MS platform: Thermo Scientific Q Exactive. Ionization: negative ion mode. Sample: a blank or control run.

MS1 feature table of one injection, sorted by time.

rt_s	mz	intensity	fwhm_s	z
114	379.197	2.6e4	9	-
114	94.005	2.5e4	23	-
114	197.061	2.4e4	11	-
114	118.001	2.3e4	12	-
114	235.182	2.3e4	3	-
114	197.014	2.3e4	11	-
114	262.038	2.0e4	4	-
114	367.358	2.0e4	3	-
114	201.983	1.9e4	3	-
114	140.994	1.8e5	6	1
114	142.973	1.7e5	12	-
114	126.905	1.7e5	17	-
114	301.217	1.4e5	4	1
114	139.998	8.0e4	6	-
114	303.233	5.4e4	4	-
114	305.161	3.6e4	12	-
114	191.108	3.3e4	14	-
114	95.050	2.9e4	31	-
114	182.002	2.6e4	15	-
114	261.134	2.4e4	22	-
114	93.021	2.4e4	30	-
114	115.007	2.1e4	29	-
115	299.202	2.3e5	2	1
115	180.034	1.1e5	3	-
115	295.264	8.1e4	2	-
115	241.217	8.0e4	4	-
115	269.249	7.6e4	3	-
115	279.233	6.7e4	2	-
115	267.091	4.2e4	2	-
115	275.150	2.5e4	2	-
115	303.145	2.3e4	16	-
115	165.067	2.2e4	28	-
116	123.057	2.3e5	4	-
116	269.212	2.1e5	3	-
116	213.150	1.6e5	3	-
116	184.098	1.3e5	4	-
116	271.228	1.3e5	3	-
116	402.359	1.3e5	2	-
116	329.153	1.2e5	2	-
116	163.077	1.1e5	3	-
116	227.202	9.2e4	4	-
116	236.105	9.2e4	2	-
116	406.346	9.1e4	2	-
116	299.259	8.5e4	2	-
116	137.072	7.2e4	2	-
116	382.301	7.2e4	2	-
116	221.155	7.2e4	2	-
116	273.134	6.1e4	3	-
116	435.203	6.0e4	2	-
116	313.239	4.9e4	3	-
116	227.165	4.6e4	3	-
116	315.254	4.4e4	2	-
116	331.176	4.1e4	4	-
116	213.186	3.9e4	10	-
116	354.270	3.9e4	2	-
116	253.217	3.7e4	4	-
116	241.145	3.7e4	2	-
116	378.315	3.6e4	2	-
116	253.145	3.4e4	5	-
116	269.140	3.4e4	4	-
116	242.213	3.3e4	2	-
116	317.161	3.2e4	7	-
116	333.156	3.2e4	10	-
116	311.223	3.2e4	2	-
116	315.145	3.1e4	5	-
116	229.108	3.0e4	5	-
116	347.171	3.0e4	4	-
116	215.165	2.9e4	2	-
116	299.150	2.9e4	6	-
116	301.166	2.9e4	4	-
116	187.134	2.9e4	6	-
116	257.140	2.3e4	8	-
116	405.213	2.3e4	4	-
116	375.202	2.3e4	5	-
116	391.198	2.2e4	5	-
116	231.087	2.1e4	26	-
116	165.019	2.1e4	14	-
116	245.139	2.1e4	5	-
116	153.092	1.8e4	14	-
116	132.900	7.0e4	13	-
116	159.939	5.9e4	20	-
116	168.999	3.4e4	5	-
116	307.140	2.8e4	5	-
116	158.127	2.4e4	19	-
116	161.936	2.0e4	25	-
117	160.935	1.8e5	27	-
117	135.895	1.5e5	15	-
117	148.028	8.5e4	14	-
117	218.993	6.9e4	13	-
117	217.997	4.9e4	12	-
117	204.942	3.5e4	16	-
117	129.021	2.5e4	16	-
117	149.024	1.5e5	14	-
117	174.024	3.1e4	20	-
117	268.801	2.0e4	12	-
118	131.014	1.5e5	14	-
118	130.017	1.1e5	14	-
118	121.072	4.1e4	19	-
118	129.871	2.9e4	27	-
119	78.919	2.0e5	7	-
119	117.976	3.1e4	29	-
119	154.869	2.7e4	15	-
119	174.861	2.6e4	19	-
119	203.023	2.0e4	18	-
119	141.070	1.9e5	9	-
119	155.866	1.3e5	17	-
119	175.020	3.2e4	21	-
119	157.863	2.4e4	15	-
119	97.000	2.1e4	20	-
119	202.026	2.1e4	18	-
120	127.897	1.1e5	16	-
120	160.907	2.6e4	20	-
120	102.056	2.0e4	21	-
121	178.859	2.5e4	18	-
121	174.839	2.5e4	18	-
121	192.035	2.1e4	15	-
121	155.911	2.3e5	13	1
121	140.963	1.5e5	11	-
121	130.889	5.8e4	42	-
121	127.997	3.2e4	16	-
121	203.946	2.0e4	18	-
122	153.869	2.2e5	17	-
122	125.899	2.0e5	18	-
122	128.892	5.8e4	42	-
122	114.936	3.7e4	13	-
122	177.860	2.9e4	16	-
122	191.035	2.2e4	22	-
122	158.090	2.0e4	20	-
122	209.949	9.1e4	8	-
122	200.961	4.8e4	34	-
122	180.860	4.4e4	17	-
122	191.859	3.0e4	9	-
122	169.835	2.5e4	6	-
122	147.031	2.2e4	10	-
122	291.145	2.1e4	17	-
123	227.023	2.7e4	15	-
123	164.042	2.1e4	8	-
123	143.869	2.0e4	11	-
124	174.992	2.6e4	16	-
124	156.998	2.5e4	22	-
124	193.031	2.3e4	14	-
124	157.994	2.2e4	14	-
124	182.861	1.8e4	16	-
124	156.005	1.8e4	24	-
124	168.832	1.8e5	21	-
124	201.025	1.2e5	24	-
124	210.931	7.6e4	29	-
124	94.981	5.9e4	21	-
124	159.905	3.2e4	13	-
124	160.777	2.4e4	16	-
125	140.964	1.7e5	6	-
125	119.017	1.0e5	23	-
125	118.994	3.8e4	11	-
125	120.988	3.1e4	7	-
126	141.071	1.5e5	13	-
126	212.927	2.2e4	24	-
127	172.842	2.1e4	20	-
127	140.963	1.3e5	3	-
127	199.964	2.6e4	32	-
128	285.126	2.7e4	5	-
133	126.905	4.4e4	9	-
134	121.073	2.5e4	8	-
135	207.994	4.6e4	38	-
135	186.887	2.8e4	39	-
135	92.957	2.7e4	49	-
136	164.984	8.4e4	37	-
136	208.991	6.7e4	39	-
139	286.968	3.4e4	23	-
139	92.899	3.1e4	11	-
139	94.895	2.1e4	26	-
140	278.938	2.8e4	24	-
140	242.961	3.3e4	21	-
141	132.954	6.3e4	26	-
141	252.998	4.0e4	35	-
141	285.972	2.5e4	21	-
143	130.957	1.2e5	33	-
144	224.007	3.4e4	16	-
144	70.927	2.7e4	8	-
144	72.923	2.5e4	9	-
144	408.988	2.0e4	10	-
144	182.002	5.8e4	17	-
144	148.864	3.5e4	39	-
144	235.006	3.5e4	18	-
144	498.324	3.2e4	10	-
144	70.965	3.1e4	8	-
144	72.963	2.7e4	9	-
144	350.995	2.3e4	11	-
145	198.954	9.9e4	28	-
145	365.246	9.0e4	25	1
145	127.944	8.9e4	12	-
145	108.902	8.6e4	30	-
145	409.986	4.4e4	11	-
145	393.278	4.3e4	25	-
146	329.483	2.1e5	10	-
146	328.484	1.6e5	12	-
146	330.481	1.6e5	10	-
146	248.979	1.2e5	12	-
146	303.980	9.8e4	12	-
146	331.480	9.6e4	10	-
146	356.983	9.4e4	11	-
